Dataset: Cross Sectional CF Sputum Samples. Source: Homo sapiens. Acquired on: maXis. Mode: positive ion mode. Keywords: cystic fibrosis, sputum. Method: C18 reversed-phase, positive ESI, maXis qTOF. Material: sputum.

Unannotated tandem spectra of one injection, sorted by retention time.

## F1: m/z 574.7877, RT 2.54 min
strong (>30%): 127.0880 155.0825 252.1371 497.7496 574.7811
medium (5-30%): 127.1100 156.0872 244.1272 254.9898 380.2025 394.1741 412.1714 477.2511 555.2906

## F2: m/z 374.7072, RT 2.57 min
strong (>30%): 88.0418 110.0729 112.0554 114.0995 136.0731 147.0785 195.0244 213.1204 244.1348 245.1385 294.1463 311.1816 366.2128 374.7106

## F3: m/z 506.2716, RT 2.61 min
strong (>30%): 127.0878 155.0810 244.1284 283.1748 341.1841 486.2444
medium (5-30%): 147.0764 195.1172 245.1331 252.1336 333.1759 342.1863 429.7378 506.2723

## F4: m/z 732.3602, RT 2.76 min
strong (>30%): 491.2014 732.3637
medium (5-30%): 138.0511 236.1040 244.1280 257.1306 341.1686 393.8664 463.2073 487.7676 515.7448 535.3005 554.7662 722.3157

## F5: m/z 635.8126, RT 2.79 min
strong (>30%): 244.1286
medium (5-30%): 156.0823 226.1185 245.1297 252.1348 349.1893 354.1740 372.1918 454.2070 482.7387 514.2516 580.2742 597.7837 598.2955

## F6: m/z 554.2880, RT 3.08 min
strong (>30%): 554.2897
medium (5-30%): 48.9124 86.0978 116.0689 187.1397 213.1214 234.1105 257.1305 264.1886 268.1396 422.7386 434.2348 449.7524 500.1893

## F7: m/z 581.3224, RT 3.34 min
strong (>30%): 279.1353 309.6853 358.2120
medium (5-30%): 118.0939 214.1297 216.0980 259.0957 261.1632 280.1357 310.1920 310.6952 346.1230 431.1794 455.1730

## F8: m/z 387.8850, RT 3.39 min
strong (>30%): 214.1302 247.1644 299.2175 327.2131
medium (5-30%): 84.0802 86.0977 129.0988 169.0945 197.1026 199.1350 213.1355 279.1326 309.6911 328.2166

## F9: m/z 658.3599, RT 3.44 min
strong (>30%): 279.1334
medium (5-30%): 141.1014 183.1543 280.1425 366.2156 386.7237 394.2019 435.2527 481.2868 489.2481 519.3011 520.3057 544.2781 656.3334

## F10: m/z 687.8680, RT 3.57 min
strong (>30%): 458.2188 687.8676
medium (5-30%): 120.0811 167.0519 212.1003 229.1600 350.1689 396.2410 480.2773 617.7683 651.7623 668.7921 684.3420 685.3300

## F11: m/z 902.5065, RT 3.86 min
strong (>30%): 902.5074
medium (5-30%): 116.0657 159.0851 199.1127 229.1520 278.1119 302.1612 422.6736 524.2899 553.2551 563.1980 765.4204 780.3997 802.3680

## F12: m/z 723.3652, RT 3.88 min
strong (>30%): 185.1641 229.1532 272.1675
medium (5-30%): 129.1038 213.1656 214.1573 227.1133 230.1579 267.1281 300.1935 389.1834 567.2943 583.3052 584.3053

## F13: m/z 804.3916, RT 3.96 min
strong (>30%): 229.1532
medium (5-30%): 102.1382 204.0942 211.1416 215.0985 230.1519 279.1322 355.1547 583.2243 583.3070 584.3174 701.2820 709.9791 779.4330

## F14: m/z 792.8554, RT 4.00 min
strong (>30%): 229.1553 263.1382
medium (5-30%): 231.1695 262.1725 465.2975 474.2454 476.2442 585.2995 586.3000 622.5157 628.3357 629.3316 676.3240 700.2735

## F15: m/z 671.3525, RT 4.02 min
strong (>30%): 263.1389
medium (5-30%): 115.0890 195.1104 212.1379 215.1364 231.0959 264.1438 265.9972 323.1667 374.1755 422.2524 457.2640 585.3090 654.2817

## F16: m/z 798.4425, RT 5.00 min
strong (>30%): 229.1546 486.2357
medium (5-30%): 169.1336 230.1592 288.0180 373.1480 437.2691 458.2391 459.2345 481.2812 650.3458 651.3547 668.3616 682.3639

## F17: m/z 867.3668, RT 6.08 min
strong (>30%): 453.1667
medium (5-30%): 141.0643 150.9715 257.9186 337.0942 395.2485 427.0948 437.1998 453.2309 454.1701 463.2203 580.2997 583.8776 763.0457

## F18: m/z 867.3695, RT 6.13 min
strong (>30%): 453.1672 454.1686
medium (5-30%): 437.1909 455.1642 456.1696
weak (<5%): 233.0201 267.1075 341.2056 351.2776 390.9095 521.1678 554.9259 713.0394 729.5147

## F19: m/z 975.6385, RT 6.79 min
strong (>30%): 496.3394 518.3228
medium (5-30%): 104.1092 191.1877 202.1199 342.3303 414.1269 459.2432 497.3402 519.3237 520.3196 520.3831 580.2908 631.6110

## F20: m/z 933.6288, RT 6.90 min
strong (>30%): 104.1064 496.3380 497.3431
medium (5-30%): 184.0736 203.1101 265.0450 307.1785 412.7563 438.2835 478.3360 498.3356 518.3206 544.3317 545.3428

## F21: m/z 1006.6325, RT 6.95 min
strong (>30%): 522.3522 523.3566
medium (5-30%): 104.1075 184.0723 482.3534 485.2529 502.3238 504.3464 505.3532 524.3574 532.3340 544.3342 545.3401 1003.6074

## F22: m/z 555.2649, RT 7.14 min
strong (>30%): 198.9747 463.2206 555.2663
medium (5-30%): 90.9757 124.9347 140.0698 200.9712 216.9838 231.9260 242.2806 325.2223 365.2211 464.2248 498.3023

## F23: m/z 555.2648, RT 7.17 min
strong (>30%): 198.9749 463.2216 555.2666
medium (5-30%): 116.8574 167.9809 199.9767 211.0365 216.9804 336.2773 344.2417 365.2020 464.2250 465.2230 481.2588

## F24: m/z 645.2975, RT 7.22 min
strong (>30%): 286.9885 465.2347 466.2389 645.2950
medium (5-30%): 116.9626 132.1071 242.9586 305.0083 340.2857 464.9462 465.3055 526.2803 526.3129 527.2820

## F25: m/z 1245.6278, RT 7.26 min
strong (>30%): 645.3013 646.2973
medium (5-30%): 104.1247 364.2755 435.1558 544.3232 548.2656 623.2993 669.5225 698.3848 757.5425 761.5958 872.0365 1245.6218

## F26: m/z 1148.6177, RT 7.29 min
strong (>30%): 548.2959 549.2952 623.3196
medium (5-30%): 184.0728 518.3442 524.3726 546.3594 550.2785 622.4254 624.3137 625.3167 724.4763 900.4659 1115.6198

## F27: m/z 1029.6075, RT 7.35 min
strong (>30%): 504.3052 505.3075 548.2921 549.2974
medium (5-30%): 341.3262 443.2479 461.2602 464.3171 482.3221 506.3054 526.2863 546.3452 547.3459 550.2993

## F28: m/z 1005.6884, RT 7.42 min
strong (>30%): 524.3718 525.3715 546.3516
medium (5-30%): 171.0972 184.0730 276.2123 341.2018 482.3264 487.2802 495.0459 506.3553 524.4299 527.2847 547.3613

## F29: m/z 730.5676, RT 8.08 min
strong (>30%): 184.0729 339.2875
medium (5-30%): 146.9801 203.1353 247.2337 337.2743 338.2757 340.2945 390.2801 391.2822 392.2951 666.4769 668.4650 670.2110

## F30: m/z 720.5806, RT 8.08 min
strong (>30%): 184.0726
medium (5-30%): 86.0941 123.1301 124.9990 135.0061 138.0558 266.2758 323.1992 361.2819 364.2720 366.1402 542.4949 666.4779 717.6317

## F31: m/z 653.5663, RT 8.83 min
strong (>30%): 337.2704 339.2860
medium (5-30%): 184.0755 199.1266 252.1978 336.9810 337.1069 337.3127 337.3460 338.1096 338.2707 340.2847 341.2953 467.2679

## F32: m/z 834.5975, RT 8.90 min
strong (>30%): 86.0950 146.9816 184.0714 834.5931
medium (5-30%): 164.0149 208.0035 209.0024 575.4866 648.5009 649.5150 651.5297 652.5486 775.5190 776.5917

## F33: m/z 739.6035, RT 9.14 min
strong (>30%): 381.2969 382.3002
medium (5-30%): 184.0736
weak (<5%): 383.3014

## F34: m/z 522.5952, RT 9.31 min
strong (>30%): 522.5955
medium (5-30%): 98.9848 107.0868 123.0951 168.0401 184.8882 226.0242 227.0745 260.9959 321.1482 327.2005 350.3713 442.2592 465.2374

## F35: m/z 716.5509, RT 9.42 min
strong (>30%): 184.0735
medium (5-30%): 124.9978 130.0634 226.9428 274.1449 291.7683 295.1738 339.2946 424.1915 465.2809 531.3093 575.5029 576.5192 577.5200

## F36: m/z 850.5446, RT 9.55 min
strong (>30%): 184.0727
medium (5-30%): 75.0916 146.9819 285.0067 331.9426 372.1718 379.8968 611.5394 780.5444 782.5711 790.5567 792.5726 792.6050 808.0064

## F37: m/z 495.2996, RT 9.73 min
strong (>30%): 495.2996
medium (5-30%): 361.1906
weak (<5%): 169.0055 171.0793 176.0742 212.0863 225.0841 242.8475 243.8522 272.1509 310.8342 334.1923 363.1843 493.3702

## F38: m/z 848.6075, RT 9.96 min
strong (>30%): 184.0732 250.2539 506.4898 507.4973 782.5648
medium (5-30%): 66.0729 179.1812 238.2482 264.2649 420.9104 488.4766 508.4938 783.5768 808.0225

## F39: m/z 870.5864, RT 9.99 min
strong (>30%): 808.5798 870.5909
medium (5-30%): 87.0462 146.9830 184.0757 522.1718 585.1089 681.4946 746.5699 756.4699 804.5479 807.5977 809.5815 812.5426

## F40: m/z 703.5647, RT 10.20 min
strong (>30%): 184.0735 339.2916
medium (5-30%): 86.0976 94.9932 109.0977 138.9615 164.9237 185.0773 195.1828 339.0004 364.2577 377.1004 422.3672 564.6426

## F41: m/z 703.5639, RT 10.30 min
strong (>30%): 184.0720
medium (5-30%): 138.1005 140.0839 157.1173 176.0628 216.9219 226.9517 271.1186 279.2617 337.2647 339.2926 364.2613 504.3065 563.5334

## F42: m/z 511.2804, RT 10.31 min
strong (>30%): 142.9384 508.5797 509.5829
medium (5-30%): 80.9481 145.1066 161.1369 170.9802 210.0212 215.1337 256.2646 266.1628 283.1738 284.2989 361.1938

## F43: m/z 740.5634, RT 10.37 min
strong (>30%): 164.9210 184.0721 740.5667
medium (5-30%): 84.0993 114.9060 166.1133 185.0508 185.0743 257.1408 266.2509 428.6582 438.2141 603.5291 683.4927

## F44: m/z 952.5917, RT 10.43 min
strong (>30%): 884.6026 885.6063
medium (5-30%): 116.9885 184.0715 334.1737 503.5256 541.4058 679.4769 768.4483 830.1688 885.2186 886.6163 906.5958 907.5778

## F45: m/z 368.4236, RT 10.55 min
strong (>30%): 368.4216
medium (5-30%): 95.0843 104.0092 147.0961 149.0191 168.0402 181.0646 184.9001 227.0625 259.1302 271.1677 282.7359 282.8896 324.3246

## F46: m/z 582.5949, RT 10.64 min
strong (>30%): 282.2765 283.2815 299.3070
medium (5-30%): 114.1357 133.0869 147.0141 152.0531 162.0516 164.9180 242.8482 254.2838 281.2939 300.3083 579.3619

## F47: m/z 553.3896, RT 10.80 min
strong (>30%): 313.1771 314.1795 550.6276 551.6351
medium (5-30%): 58.0589 104.0096 132.9842 199.2229 226.2577 251.1425 254.2824 282.3225 313.9619 551.3840

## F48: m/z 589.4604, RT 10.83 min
strong (>30%): 587.5547
medium (5-30%): 58.0542 90.9777 124.0897 185.1508 194.9499 226.9513 280.9474 338.1067 355.2273 372.9512 443.4982 587.6137 587.6701

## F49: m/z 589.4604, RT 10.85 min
strong (>30%): 587.5508
medium (5-30%): 80.9497 138.9265 206.8902 213.1095 264.0432 270.3078 282.3152 301.1329 310.3052 352.2512 410.7724 441.3240 533.3834

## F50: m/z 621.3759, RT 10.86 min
strong (>30%): 313.1794 553.3896
medium (5-30%): 90.9758 177.1620 216.9216 251.2333 256.8189 263.1979 264.2758 297.2748 314.1819 335.1414 554.3895 555.3791

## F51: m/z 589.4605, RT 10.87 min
strong (>30%): 226.9518 587.5463
medium (5-30%): 104.1066 105.0029 193.1166 233.0232 277.0722 302.1614 318.9258 328.2335 340.0867 346.2134 361.1411 571.8458

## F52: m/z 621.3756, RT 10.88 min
strong (>30%): 313.1802 314.1877 553.3892
medium (5-30%): 90.9757 105.0070 238.8583 291.1928 313.2285 315.1738 343.2357 343.7773 480.9895 554.3969 618.3918

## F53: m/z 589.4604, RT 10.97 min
strong (>30%): 587.5472
medium (5-30%): 115.0807 129.0521 132.9862 142.9359 147.0120 198.8719 216.9251 226.9460 254.0929 300.8087 323.9119 337.1606 471.3298

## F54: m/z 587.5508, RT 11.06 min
strong (>30%): 587.5502
medium (5-30%): 82.9422 109.1023 135.0045 176.0699 188.0704 216.9197 218.9240 222.9603 226.9542 370.3614 404.4803 413.0893 544.1725

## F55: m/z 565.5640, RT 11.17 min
strong (>30%): 282.2760
medium (5-30%): 147.0141 176.0673 184.8872 202.9657 211.0653 213.9806 226.9516 233.0200 281.2916 283.3076 293.9181 299.3055 320.8490

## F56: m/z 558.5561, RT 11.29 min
strong (>30%): 558.5535
medium (5-30%): 162.0113 177.1090 188.0999 190.0214 208.8860 226.9477 239.0489 255.9816 263.9656 299.0149 318.8868 423.9666 522.7532

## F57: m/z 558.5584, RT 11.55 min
strong (>30%): 80.9465 90.9780 148.0285 162.0519 173.0820 218.9177 226.9497 247.0726 255.0603 287.9984 288.1808 296.0628 431.2367 558.5599

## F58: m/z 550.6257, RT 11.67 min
strong (>30%): 550.6229
medium (5-30%): 87.9803 160.9678 162.9952 226.9576 255.2916 270.2321 311.3490 334.1589 336.0184 440.8806 464.5305 495.2931 536.5871

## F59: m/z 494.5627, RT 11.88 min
strong (>30%): 494.5625
medium (5-30%): 125.0702 191.0968 243.1600 251.0517 252.8736 256.2740 270.2713 309.2480 311.9561 363.1709 365.1676 415.2884 492.5234

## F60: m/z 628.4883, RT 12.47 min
strong (>30%): 560.4998 561.4999
medium (5-30%): 89.1121 101.0544 169.1941 226.9541 233.0227 234.0197 242.0363 301.2948 321.9255 509.5433 561.0353 562.5054

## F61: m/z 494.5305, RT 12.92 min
strong (>30%): 494.5269
medium (5-30%): 108.0250 135.0066 147.0150 152.0044 185.8847 195.9783 212.2168 233.0342 242.2469 256.2715 286.3108 371.1914 492.5445

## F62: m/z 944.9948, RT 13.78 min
strong (>30%): 90.9775 158.0554 170.0664 176.0627 242.1195 279.0209 469.7420 483.2718 681.7373 717.8829 724.6364 732.6585 821.7297 944.9928
